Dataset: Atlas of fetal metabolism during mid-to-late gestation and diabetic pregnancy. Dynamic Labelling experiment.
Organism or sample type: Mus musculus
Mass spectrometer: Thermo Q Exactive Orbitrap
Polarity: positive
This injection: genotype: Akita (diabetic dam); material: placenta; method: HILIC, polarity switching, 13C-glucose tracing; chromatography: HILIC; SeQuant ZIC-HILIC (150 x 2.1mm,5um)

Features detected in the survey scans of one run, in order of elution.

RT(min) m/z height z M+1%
5.10 109.1013 3.3e4 - -
5.10 130.1588 3.1e4 - -
5.16 275.1591 7.9e4 - -
5.16 88.0760 7.7e4 - -
5.16 162.1120 7.5e4 - -
5.16 204.0861 4.3e4 - -
5.16 178.0857 3.9e4 - -
5.16 135.1012 3.5e4 - -
5.16 112.1162 3.1e4 - -
5.16 146.9799 2.0e4 - -
5.16 176.8818 1.9e4 - -
5.16 217.1539 1.9e4 - -
5.16 123.0803 1.5e4 - -
5.16 141.0655 1.4e4 - -
5.16 678.2878 1.3e4 2 55
5.16 126.0548 1.1e4 - -
5.16 128.9532 1.0e4 - -
5.16 146.0266 1.0e4 - -
5.16 340.8026 9.0e3 - -
5.16 558.6601 8.4e3 - -
5.16 86.9090 7.1e3 - -
5.16 163.0749 5.7e3 - -
5.21 171.0162 3.9e4 - -
5.21 112.1081 2.9e4 - -
5.21 186.0756 2.7e4 - -
5.21 171.0895 2.2e4 - -
5.21 126.1023 2.0e4 - -
5.21 400.2424 1.3e4 - -
5.21 206.0442 1.1e4 - -
5.21 155.0422 1.1e4 - -
5.21 151.1113 9.6e3 - -
5.21 176.0103 9.1e3 - -
5.21 222.0965 8.9e3 - -
5.21 160.8935 7.8e3 - -
5.21 298.0954 6.0e3 - -
5.21 111.0917 5.7e3 - -
5.21 171.1375 5.7e3 - -
5.21 176.0915 5.7e3 - -
5.26 194.0840 8.7e4 1 10
5.26 243.9798 7.1e4 - -
5.26 234.0762 5.6e4 - -
5.26 233.0415 5.4e4 - -
5.26 260.0521 5.2e4 - -
5.26 109.0761 3.8e4 - -
5.26 230.1378 2.9e4 - -
5.26 244.0922 2.9e4 - -
5.26 176.8661 2.7e4 - -
5.26 96.0810 2.4e4 - -
5.26 160.9665 2.2e4 - -
5.26 233.9899 2.0e4 - -
5.26 193.9976 1.8e4 - -
5.26 292.1743 1.8e4 - -
5.26 193.1329 1.7e4 - -
5.26 125.0708 1.7e4 - -
5.26 99.0555 1.5e4 - -
5.26 213.0937 1.4e4 - -
5.26 245.1598 1.2e4 - -
5.26 322.1855 1.2e4 - -
5.26 536.6790 1.2e4 - -
5.26 498.7237 1.1e4 - -
5.26 179.1255 1.0e4 - -
5.26 151.0961 8.8e3 - -
5.26 168.0685 8.3e3 - -
5.26 298.2727 7.3e3 - -
5.26 676.6530 7.3e3 - -
5.26 247.0237 7.2e3 - -
5.26 279.0996 5.5e3 - -
5.26 266.8649 5.3e3 - -
5.32 204.1334 5.7e4 1 11
5.32 180.1013 3.7e4 - -
5.32 198.9222 3.6e4 - -
5.32 786.1612 2.3e4 1 33
5.32 376.7861 2.2e4 - -
5.32 398.7680 2.0e4 - -
5.32 258.1076 2.0e4 - -
5.32 209.0680 1.4e4 - -
5.32 320.9871 1.4e4 - -
5.32 114.0662 1.3e4 - -
5.32 353.2053 1.3e4 - -
5.32 385.2539 1.0e4 - -
5.32 80.0499 9.3e3 - -
5.32 120.0654 8.7e3 - -
5.32 250.0635 7.7e3 - -
5.32 183.1010 7.1e3 - -
5.32 132.0653 7.1e3 - -
5.32 382.7942 6.8e3 - -
5.32 218.0937 6.7e3 - -
5.32 245.0760 6.3e3 - -
5.32 335.1948 5.8e3 - -
5.32 83.0859 4.8e3 - -
5.32 302.8087 4.7e3 - -
5.37 88.0760 8.9e4 1 5
5.37 126.0660 4.8e4 - -
5.37 104.1072 3.3e4 - -
5.37 414.7420 2.8e4 - -
5.37 436.7240 2.6e4 - -
5.37 192.1013 2.0e4 - -
5.37 356.7765 1.8e4 - -
5.37 122.0962 1.7e4 - -
5.37 277.0937 1.7e4 - -
